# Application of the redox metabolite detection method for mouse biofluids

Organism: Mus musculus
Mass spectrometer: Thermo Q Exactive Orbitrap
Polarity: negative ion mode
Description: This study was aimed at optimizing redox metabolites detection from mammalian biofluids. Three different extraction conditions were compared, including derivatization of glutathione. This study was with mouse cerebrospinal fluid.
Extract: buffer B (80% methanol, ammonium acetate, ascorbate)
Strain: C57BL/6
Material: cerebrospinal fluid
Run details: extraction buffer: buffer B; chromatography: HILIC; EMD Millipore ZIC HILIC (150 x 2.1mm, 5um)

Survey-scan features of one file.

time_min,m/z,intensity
9.67,130.051,2.4e4
9.67,111.045,2.4e4
9.67,231.982,2.3e4
9.67,112.999,2.2e4
9.69,396.961,1.6e5
9.69,306.986,1.5e5
9.69,257.982,8.4e4
9.69,134.865,6.9e4
9.69,137.967,6.8e4
9.69,214.034,5.5e4
9.69,134.049,4.4e4
9.69,220.008,4.3e4
9.69,239.004,4.3e4
9.69,361.042,4.0e4
9.69,280.006,4.0e4
9.69,144.028,3.3e4
9.69,408.079,3.2e4
9.69,151.056,2.9e4
9.69,320.063,2.8e4
9.69,86.000,2.7e4
9.69,156.030,2.5e4
9.69,163.025,2.5e4
9.69,112.040,2.4e4
9.69,88.988,2.2e4
9.71,235.067,3.3e4
9.71,364.053,2.9e4
9.72,90.971,2.1e5
9.72,108.042,1.5e5
9.72,93.019,3.5e4
9.72,282.008,2.6e4
9.72,137.987,2.6e4
9.72,153.031,2.3e4
9.72,214.049,2.2e4
9.74,96.978,8.7e4
9.74,312.915,2.5e4
9.74,249.980,2.3e4
9.77,340.204,3.8e4
9.77,93.019,3.4e4
9.77,202.036,3.3e4
9.77,199.000,2.8e4
